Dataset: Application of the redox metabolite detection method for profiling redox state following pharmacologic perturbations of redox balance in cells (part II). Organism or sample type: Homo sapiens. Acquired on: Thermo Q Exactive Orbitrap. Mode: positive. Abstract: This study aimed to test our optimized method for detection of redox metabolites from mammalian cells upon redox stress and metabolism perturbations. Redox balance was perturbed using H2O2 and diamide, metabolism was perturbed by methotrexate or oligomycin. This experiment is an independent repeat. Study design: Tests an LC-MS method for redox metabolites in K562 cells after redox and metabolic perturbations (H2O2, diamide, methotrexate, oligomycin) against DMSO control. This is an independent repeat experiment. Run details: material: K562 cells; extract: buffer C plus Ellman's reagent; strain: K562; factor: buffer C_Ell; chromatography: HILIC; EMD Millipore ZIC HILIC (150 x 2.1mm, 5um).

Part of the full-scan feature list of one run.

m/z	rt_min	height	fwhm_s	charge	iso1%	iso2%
77.983	1.64	1.3e6	9	-	-	-
80.134	1.64	1.3e6	9	-	-	-
894.997	1.64	1.3e6	9	-	-	-
808.554	1.68	1.3e8	13	1	48	14
822.534	1.68	3.2e7	13	1	53	17
791.528	1.68	3.2e7	13	1	41	12
792.560	1.68	9.1e6	13	1	63	-
794.537	1.68	8.6e6	11	1	45	19
391.283	1.68	7.7e6	11	1	27	-
820.590	1.68	7.7e6	13	1	49	-
773.517	1.68	5.9e6	13	1	46	-
447.346	1.68	5.3e6	11	1	35	-
787.498	1.68	4.9e6	13	1	52	25
838.528	1.68	4.6e6	11	1	52	23
429.335	1.68	4.4e6	15	1	28	-
775.533	1.68	4.2e6	13	1	58	-
89.839	1.68	4.0e6	13	-	-	-
89.837	1.68	3.5e6	13	-	-	-
443.315	1.68	3.3e6	13	1	40	-
777.512	1.68	3.2e6	11	1	34	-
225.184	1.68	2.7e6	13	-	-	-
149.023	1.68	2.1e6	13	-	-	-
805.507	1.68	1.9e6	11	-	-	-
89.951	1.68	1.8e6	11	-	-	-
769.487	1.68	1.7e6	11	1	58	-
89.949	1.68	1.7e6	11	-	-	-
766.538	1.68	1.6e6	13	1	53	-
723.538	1.68	1.5e6	11	-	-	-
836.585	1.71	8.7e7	13	1	53	14
786.598	1.71	7.6e7	19	1	46	24
732.552	1.71	7.6e7	17	1	45	19
758.567	1.71	4.4e7	17	-	-	-
784.583	1.71	1.1e7	17	1	52	-
822.571	1.71	1.0e7	13	1	54	17
782.566	1.71	8.8e6	17	1	54	-
744.588	1.71	7.3e6	19	1	45	-
806.570	1.71	6.8e6	15	1	52	-
704.521	1.71	6.3e6	15	1	41	-
730.536	1.71	5.8e6	15	1	35	-
84.508	1.71	5.7e6	19	-	-	-
834.600	1.71	5.5e6	15	1	50	-
772.582	1.71	4.2e6	17	1	45	-
399.250	1.71	4.2e6	15	-	-	-
678.505	1.71	4.2e6	15	1	39	-
436.341	1.71	4.2e6	13	1	33	-
768.587	1.71	3.7e6	15	1	40	-
812.613	1.71	3.5e6	19	1	40	-
780.552	1.71	3.4e6	15	1	43	-
832.583	1.71	3.2e6	15	1	60	-
794.601	1.71	3.1e6	17	1	57	-
850.601	1.71	2.7e6	15	1	69	-
92.954	1.71	2.6e6	13	-	-	-
716.557	1.71	2.5e6	15	1	50	-
92.952	1.71	2.3e6	13	-	-	-
87.399	1.71	2.1e6	19	-	-	-
756.551	1.71	2.1e6	21	1	48	-
848.621	1.71	2.0e6	17	-	-	-
81.393	1.71	1.9e6	17	-	-	-
766.571	1.71	1.9e6	17	1	64	-
464.372	1.71	1.7e6	13	-	-	-
803.492	1.71	1.5e6	11	1	43	-
878.595	1.71	1.5e6	17	-	-	-
84.285	1.71	1.4e6	15	-	-	-
716.521	1.71	1.3e6	15	-	-	-
184.073	1.71	1.3e6	17	-	-	-
93.065	1.71	1.3e6	13	-	-	-
760.582	1.75	2.1e8	19	1	46	12
706.536	1.75	2.3e7	17	1	39	10
850.565	1.75	2.0e7	19	1	51	23
864.617	1.75	1.9e7	15	1	54	21
746.603	1.75	1.4e7	21	1	46	10
393.285	1.75	1.1e7	13	1	24	-
746.567	1.75	8.4e6	17	1	45	19
718.572	1.75	7.2e6	17	1	44	-
814.630	1.75	4.2e6	21	1	60	-
866.560	1.75	4.2e6	15	1	47	-
774.597	1.75	4.0e6	19	1	43	-
744.552	1.75	3.4e6	21	1	34	-
84.620	1.75	2.8e6	19	-	-	-
718.536	1.75	2.7e6	21	-	-	-
772.618	1.75	2.7e6	21	1	47	-
720.587	1.75	2.4e6	19	1	46	-
84.619	1.75	2.3e6	19	-	-	-
692.556	1.75	2.3e6	17	1	55	-
81.394	1.75	2.3e6	19	-	-	-
792.589	1.75	2.2e6	15	1	51	-
87.398	1.75	2.0e6	19	-	-	-
770.602	1.75	1.8e6	19	1	39	-
690.541	1.75	1.7e6	17	1	39	-
533.420	1.75	1.6e6	13	-	-	-
768.552	1.75	1.3e6	21	1	60	-
776.577	1.75	1.2e6	13	-	-	-
442.036	1.79	1.8e7	11	1	18	8
703.573	1.79	1.5e7	17	1	38	10
449.348	1.79	1.1e7	13	1	30	-
421.316	1.79	5.6e6	13	1	31	-
701.557	1.79	4.1e6	15	-	-	-
376.258	1.79	3.6e6	13	1	28	-
304.175	1.79	2.6e6	11	-	-	-
332.206	1.79	1.5e6	11	-	-	-
